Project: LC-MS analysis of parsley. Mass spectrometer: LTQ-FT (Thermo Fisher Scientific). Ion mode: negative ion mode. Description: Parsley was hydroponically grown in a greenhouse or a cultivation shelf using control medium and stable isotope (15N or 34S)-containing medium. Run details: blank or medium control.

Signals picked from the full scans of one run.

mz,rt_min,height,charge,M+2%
690.9395,58.07,2.1e3,-,-
552.7529,58.12,1.6e3,-,-
449.2211,58.12,8.5e2,-,-
614.1512,58.17,2.3e3,-,-
690.9164,58.17,2.0e3,-,-
230.9858,58.22,2.5e3,-,-
552.7619,58.27,1.2e3,-,-
391.2883,58.32,9.1e2,-,-
405.2677,58.37,1.6e3,-,-
467.2316,58.42,9.9e2,-,-
960.9715,58.47,8.1e2,-,-
368.5137,58.47,7.4e2,-,-
305.1787,58.62,1.2e3,-,-
614.1669,58.67,2.0e3,-,-
419.2470,58.67,1.6e3,-,-
502.4973,58.67,1.0e3,-,-
921.2260,58.67,9.3e2,-,-
261.1527,58.71,1.4e3,-,-
345.4828,58.71,7.6e2,-,-
516.7281,58.71,6.8e2,-,-
614.1532,58.76,2.0e3,-,-
614.1432,58.76,1.5e3,-,-
789.6059,58.76,7.8e2,-,-
750.9938,58.76,7.1e2,-,-
502.5180,58.81,1.2e3,-,-
325.1597,58.86,8.6e2,-,-
435.2418,58.91,1.7e3,-,-
1105.4989,58.91,1.3e3,-,-
552.7534,58.96,1.3e3,-,-
406.9021,58.96,9.6e2,-,-
502.5061,58.96,8.6e2,-,-
517.5963,58.96,7.5e2,-,-
480.4943,59.01,1.5e3,-,-
325.1611,59.06,1.0e3,-,-
345.4823,59.06,9.8e2,-,-
789.6684,59.11,1.9e3,-,-
368.5164,59.11,1.2e3,-,-
552.7724,59.16,2.1e3,-,-
467.2317,59.16,1.1e3,-,-
502.5231,59.16,1.0e3,-,-
425.2134,59.16,8.1e2,-,-
325.1658,59.20,7.2e2,-,-
394.8402,59.20,6.9e2,-,-
1105.7107,59.30,7.3e2,-,-
417.2308,59.30,7.0e2,-,-
552.7644,59.35,1.9e3,-,-
789.6575,59.35,1.3e3,-,-
433.2263,59.35,1.0e3,-,-
564.2803,59.35,7.2e2,-,-
275.1683,59.40,1.1e3,-,-
325.1472,59.40,7.8e2,-,-
391.2883,59.50,8.3e2,-,-
690.9450,59.55,2.2e3,-,-
614.1735,59.55,2.0e3,-,-
483.0747,59.55,1.4e3,-,-
406.2713,59.55,7.5e2,-,-
559.8898,59.55,7.0e2,-,-
289.1837,59.60,1.2e3,-,-
789.6252,59.65,1.4e3,-,-
345.4685,59.65,1.2e3,-,-
368.5006,59.65,8.5e2,-,-
221.8422,59.65,7.6e2,-,-
614.1516,59.70,2.4e3,-,-
690.9212,59.70,2.1e3,-,-
552.7391,59.70,1.7e3,-,-
1105.4534,59.70,1.5e3,-,-
502.4858,59.70,1.0e3,-,-
345.4633,59.70,7.8e2,-,-
394.8181,59.70,7.4e2,-,-
325.1418,59.70,6.9e2,-,-
481.7810,59.75,1.1e3,-,-
520.0905,59.75,9.2e2,-,-
480.8151,59.75,9.1e2,-,-
921.2151,59.75,8.7e2,-,-
614.1435,59.79,2.0e3,-,-
690.9092,59.79,1.8e3,-,-
789.6076,59.79,1.4e3,-,-
552.7305,59.79,1.4e3,-,-
552.7194,59.79,8.5e2,-,-
345.4552,59.79,8.0e2,-,-
520.9686,59.84,7.3e2,-,-
690.9452,59.89,2.3e3,-,-
789.6500,59.89,1.5e3,-,-
421.2626,59.94,1.7e3,-,-
502.4755,60.04,8.4e2,-,-
303.1994,60.09,8.0e2,-,-
614.1636,60.14,2.4e3,-,-
690.9315,60.14,2.2e3,-,-
552.7487,60.14,1.9e3,-,-
1105.4743,60.14,1.5e3,-,-
518.0932,60.14,1.2e3,-,-
921.2317,60.14,1.0e3,-,-
406.9022,60.14,8.7e2,-,-
1106.0822,60.14,7.4e2,-,-
1381.8301,60.19,1.7e3,-,-
407.2830,60.19,1.1e3,-,-
494.1234,60.19,9.4e2,-,-
1105.7791,60.19,9.2e2,-,-
482.4269,60.19,9.1e2,-,-
1118.8849,60.19,6.9e2,-,-
490.9779,60.23,1.8e3,-,-
690.9190,60.28,1.9e3,-,-
221.8424,60.28,7.9e2,-,-
749.4299,60.28,7.6e2,-,-
368.4950,60.28,7.5e2,-,-
303.1995,60.38,9.1e2,-,-
502.5015,60.43,1.1e3,-,-
368.4989,60.43,7.6e2,-,-
789.6304,60.48,1.5e3,-,-
745.5469,60.48,8.4e2,-,-
403.2519,60.53,1.6e3,-,-
219.8454,60.53,1.1e3,-,-
449.3820,60.53,7.0e2,-,-
614.1854,60.63,2.1e3,-,-
690.9571,60.63,1.8e3,-,-
552.7657,60.63,1.6e3,-,-
516.7290,60.63,6.9e2,-,-
261.1528,60.68,1.8e3,1,-
750.9942,60.68,7.0e2,-,-
405.2677,60.77,2.1e3,-,-
1381.8499,60.77,1.6e3,-,-
391.2883,60.77,1.0e3,-,-
221.8422,60.77,9.8e2,-,-
502.5066,60.77,9.6e2,-,-
368.5057,60.77,8.7e2,-,-
345.4748,60.77,8.5e2,-,-
394.8268,60.77,7.3e2,-,-
345.4687,60.87,9.9e2,-,-
421.2625,60.92,1.7e3,-,-
425.2038,60.92,7.0e2,-,-
552.7575,60.97,1.8e3,-,-
502.5136,60.97,1.0e3,-,-
921.2491,60.97,9.8e2,-,-
614.1683,61.16,1.7e3,-,-
419.2469,61.21,1.5e3,-,-
319.1944,61.21,8.0e2,-,-
435.2419,61.26,1.7e3,-,-
690.9018,61.26,1.6e3,-,-
1105.4247,61.26,1.1e3,-,-
345.4576,61.26,8.9e2,-,-
450.2255,61.26,7.8e2,-,-
690.9208,61.31,1.9e3,-,-
552.7739,61.36,6.8e2,-,-
219.8455,61.40,1.2e3,-,-
482.4272,61.40,9.9e2,-,-
345.4629,61.45,1.1e3,-,-
614.1432,61.50,2.4e3,-,-
690.9099,61.50,2.2e3,-,-
1381.7914,61.50,1.7e3,-,-
502.4838,61.50,1.2e3,-,-
417.2312,61.50,1.1e3,-,-
1105.7960,61.50,1.0e3,-,-
433.2262,61.50,9.1e2,-,-
368.4870,61.50,8.8e2,-,-
520.0900,61.50,7.2e2,-,-
789.6059,61.55,1.8e3,-,-
516.7291,61.55,6.8e2,-,-
552.7215,61.65,1.9e3,-,-
423.2234,61.65,8.3e2,-,-
345.4529,61.65,8.0e2,-,-
690.9337,61.69,2.0e3,-,-
921.2350,61.69,7.5e2,-,-
449.2210,61.74,1.1e3,-,-
368.4827,61.74,7.9e2,-,-
963.5450,61.74,7.4e2,-,-
1105.4400,61.79,1.4e3,-,-
391.2883,61.79,1.0e3,-,-
394.8094,61.79,6.8e2,-,-
614.1308,61.84,2.0e3,-,-
690.8944,61.84,2.0e3,-,-
502.4765,61.84,1.0e3,-,-
611.6088,61.84,9.8e2,-,-
345.4489,61.84,8.4e2,-,-
520.0908,61.84,7.8e2,-,-
289.1839,61.93,1.1e3,-,-
317.2149,61.93,7.9e2,-,-
394.8139,61.93,7.3e2,-,-
405.2677,61.98,2.3e3,-,-
552.7390,62.03,2.3e3,-,-
789.6213,62.03,1.6e3,-,-
921.2148,62.03,1.3e3,-,-
425.1857,62.03,9.5e2,-,-
502.4913,62.08,1.3e3,-,-
325.1424,62.08,1.0e3,-,-
449.3821,62.08,8.7e2,-,-
403.2154,62.08,7.8e2,-,-
518.0929,62.18,1.3e3,-,-
520.9699,62.18,7.7e2,-,-
368.4992,62.22,1.3e3,-,-
502.4930,62.22,1.3e3,-,-
325.1467,62.22,1.0e3,-,-
789.6365,62.32,1.6e3,-,-
502.4992,62.32,8.4e2,-,-
368.5052,62.32,6.8e2,-,-
1381.7874,62.37,1.6e3,-,-
1105.4436,62.37,1.5e3,-,-
368.4905,62.37,8.5e2,-,-
425.1796,62.37,8.1e2,-,-
491.1325,62.37,8.0e2,-,-
690.9341,62.42,2.5e3,-,-
